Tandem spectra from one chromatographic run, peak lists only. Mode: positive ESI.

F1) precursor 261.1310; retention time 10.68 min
very strong:
261.1295
medium:
255.9147	254.8883	237.9742	235.9973	226.9371	226.8877	185.9980	183.8667	175.0135	151.9884	105.0233
weak:
236.8635	199.9548

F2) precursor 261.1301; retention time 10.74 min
very strong:
261.1280
medium:
217.9253	113.9666
weak:
256.9243	255.8995	248.8912	237.9075	237.0025	230.8676	227.1917	219.9417	208.8775	195.9173	163.1457

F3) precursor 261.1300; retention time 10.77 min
very strong:
261.1303
medium:
253.8922	199.1144	196.9353	192.9161	186.9252	134.0966
weak:
257.9031	255.9346	245.9044	240.8533	232.9794	208.8846	127.0320

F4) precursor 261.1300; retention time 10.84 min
very strong:
261.1308
medium:
259.1197	231.9266	198.8776	183.0169	133.9606
weak:
259.0906	254.8853	237.9472	237.8882	219.9346	204.9461	189.9921	168.9893

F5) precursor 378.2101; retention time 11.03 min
very strong:
355.1939
strong:
353.1821
medium:
356.1942	337.1848	335.1695
weak:
357.1960	355.8890	336.1732	331.1570	269.0830	241.0579	227.0495	189.0392	175.0012

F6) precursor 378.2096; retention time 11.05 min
very strong:
355.1928
strong:
335.1649
medium:
356.1962	353.1809	337.1832	336.1714	140.9989	138.9841
weak:
334.1621	314.1404	242.8622	227.2000	178.0425	146.9862

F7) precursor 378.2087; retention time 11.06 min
very strong:
355.1899	335.1661
strong:
356.1993	353.1755
medium:
337.1898	333.1458	276.8797	253.0689	243.0686	238.0617	183.0063	142.9773	140.9969	132.9575

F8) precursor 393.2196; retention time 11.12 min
very strong:
347.1900
medium:
371.3319	365.1966	364.2189	345.1875	329.1718	327.1652	259.1183	253.0699	243.0857	200.0270	194.9583	179.0500	169.0329

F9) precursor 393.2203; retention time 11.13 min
very strong:
347.1880
strong:
348.1837	335.1568	329.1752
medium:
368.9462	365.1989	327.1571	325.1483	275.1138	269.9106	203.0540	203.0278	197.0578	157.9689

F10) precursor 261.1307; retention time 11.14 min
very strong:
261.1272
medium:
241.9197	237.0676	235.9964	218.0146	217.9184	217.1370	215.9165	192.9669	192.0157	190.9755	169.9228	168.9959	165.0309

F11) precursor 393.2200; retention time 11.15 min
very strong:
365.1975	347.1888
strong:
329.1792	327.1665	325.1544	183.9833	133.9714
medium:
386.8288	357.3327	303.1069	279.8678	269.0823	243.0688	198.9970

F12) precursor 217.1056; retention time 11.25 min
very strong:
217.1030
medium:
193.1350	130.9993	111.9698	85.1015
weak:
205.9872	175.9779	154.9931	92.8989	90.9475

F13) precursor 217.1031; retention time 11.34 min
very strong:
217.1026
medium:
174.9509
weak:
205.9447	185.1484	185.1228	172.9561	160.0563	153.0993	152.9350	134.0700

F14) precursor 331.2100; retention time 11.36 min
very strong:
331.2104
medium:
283.8844	282.8757	252.1268	227.1972	226.8958
weak:
289.1539	247.1238	219.0082	216.0022	208.8812	149.1360	132.9955	81.0690

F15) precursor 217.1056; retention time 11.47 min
very strong:
184.9572	169.9511	123.0833
strong:
199.0412	176.1453	151.9402	133.9287	112.9103

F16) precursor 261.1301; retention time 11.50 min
very strong:
261.1279
medium:
247.1565	238.2208	210.0305	191.0607
weak:
175.0779	174.9807	153.1257

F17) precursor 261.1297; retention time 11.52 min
very strong:
261.1298
medium:
199.1681	178.0457
weak:
236.9822	208.8803	196.9561	187.0989	166.9745	148.0628	145.0619	80.9485

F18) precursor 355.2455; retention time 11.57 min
very strong:
355.2486
strong:
353.1979
medium:
353.2341	315.1821	313.3144	290.1568	258.1305	242.0091	235.1103	230.1597	184.0741	137.9872	123.1122	79.0551

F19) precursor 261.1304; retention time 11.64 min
very strong:
261.1327
medium:
226.9003	200.8744	200.1606
weak:
237.7322	234.2075	231.8974	224.9468	208.8847	113.9638

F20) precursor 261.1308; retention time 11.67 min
very strong:
261.1294
medium:
259.1174	256.8879	208.8804	136.9332	123.0933
weak:
249.9067	233.8981	231.2475	90.9450

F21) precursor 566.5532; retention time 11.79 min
very strong:
264.2700
strong:
548.5383
medium:
282.2767	265.2737
weak:
549.5467	530.5273	356.2722	311.2921	310.3092	252.2710	236.2342

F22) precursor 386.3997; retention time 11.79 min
very strong:
386.4037	368.3878
strong:
225.0432
medium:
384.3260	341.1946	324.3592	299.0605	226.0440	223.0633	209.0116	149.1358	123.1209	103.0573	81.0667

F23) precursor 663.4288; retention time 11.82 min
very strong:
663.4275
medium:
521.4582	300.2607
weak:
661.4240	660.5994	463.2470	283.2646	255.2310	211.1407	200.1138	184.0758	117.0888	93.0716	83.0886

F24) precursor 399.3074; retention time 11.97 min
very strong:
399.3062
medium:
397.2596	306.2686	254.1296	250.2242	185.0803	133.1016
weak:
397.2049	388.7496	343.2100	325.1742	199.0744	191.1800	189.1585

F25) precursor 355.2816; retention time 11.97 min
very strong:
355.2833
medium:
331.8483	184.0774
weak:
353.4088	329.2486	293.1505	235.2202	227.1251	193.1227	177.1618	131.9743	109.0968	93.0358	83.0832

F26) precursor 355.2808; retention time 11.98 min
very strong:
355.2834
weak:
353.2342	353.2045	353.1349	335.2885	333.8105	330.8173	317.1380	265.2472	210.1902	184.0733	159.1109	152.9833	117.0692

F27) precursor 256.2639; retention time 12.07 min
very strong:
256.2607
medium:
201.8530	195.1389	172.1716	150.1205
weak:
254.2193	241.1176	232.8912	232.0332	228.8953	102.0910	101.0595	90.9461

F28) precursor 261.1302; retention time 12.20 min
very strong:
261.1291
medium:
259.2571
weak:
259.2931	251.9070	241.8819	227.8983	213.8820	176.1471	173.0795	95.0894

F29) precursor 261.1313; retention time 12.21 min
very strong:
261.1312
medium:
190.1190
weak:
254.8978	231.9066	223.0741	215.1218	206.1975	105.0288

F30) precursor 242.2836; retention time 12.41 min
very strong:
242.2857
medium:
193.1378	85.0981
weak:
237.0201	236.8695	208.8865	157.9855	146.9785	138.9817

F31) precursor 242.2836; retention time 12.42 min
very strong:
242.2859
medium:
207.8874	155.9728	147.1182
weak:
221.9167	217.8552	185.8676	157.1222	144.0919

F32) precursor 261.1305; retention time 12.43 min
very strong:
261.1325
medium:
231.8922	225.1806	208.8821
weak:
259.1195	249.9117	241.8711	238.8884	237.0244	221.2058	219.1042	148.9087	125.9628

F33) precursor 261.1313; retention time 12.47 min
very strong:
261.1319
medium:
134.9965
weak:
236.8706	232.8821	214.0119	173.8474

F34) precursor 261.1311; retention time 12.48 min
very strong:
261.1272
weak:
255.9014	239.8878	236.8731	228.8613	218.0937	188.8604	104.9034

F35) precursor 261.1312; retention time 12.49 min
very strong:
261.1299
medium:
249.9157	224.8765
weak:
259.1154	254.8834	231.9025	229.8961	218.8687	205.1808	192.8724	189.9193	170.9352	151.9893	132.9305

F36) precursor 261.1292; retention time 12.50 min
very strong:
261.1322
medium:
240.9197	215.9692
weak:
259.1089	249.9079	235.9253	232.8957	185.1252	184.9226	173.1324	171.0018	138.0979	125.0594

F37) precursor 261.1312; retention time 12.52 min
very strong:
261.1302
medium:
231.9014
weak:
259.1477	254.8912	245.2245	244.1622	237.9926	236.8786	221.8807	197.8937	124.1083	118.9636

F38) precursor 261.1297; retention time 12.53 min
very strong:
261.1282
medium:
238.8795	190.9646
weak:
247.9723	246.0369	231.8906	225.1477	200.1390	198.1820	126.0978	113.9635	96.0759	75.0276

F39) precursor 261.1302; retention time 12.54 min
very strong:
261.1307
medium:
249.1650	241.0199	210.8939	208.8890	195.1042	124.0844	79.0515
weak:
241.9544	218.9836	167.8452

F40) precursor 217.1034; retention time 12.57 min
very strong:
217.1044
medium:
177.9787	151.9401	145.1020	133.9324	133.0282	123.0613	94.8965
weak:
210.9269	203.8595	145.0149	135.9237	116.9723	92.9021

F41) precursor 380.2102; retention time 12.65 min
very strong:
355.1972	337.1664
strong:
357.1914	339.1817	203.0197	189.0065	185.0080	169.0014	152.9968	140.9828
medium:
215.0237	198.9975	183.0341	146.9922

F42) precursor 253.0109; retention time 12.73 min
very strong:
115.9644
strong:
99.9868
medium:
249.0146	247.9991	238.0827	229.9905	213.0163	189.9619	134.9652	133.9722	118.9693	118.0002	111.9727	102.9674

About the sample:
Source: Homo sapiens
MS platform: maXis
Extract: 90% ethanol
Method: RP C18 LC-MS/MS positive, maXis qTOF
Material: feces (swab extract)
Data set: AMG 500 antibiotics 09222016
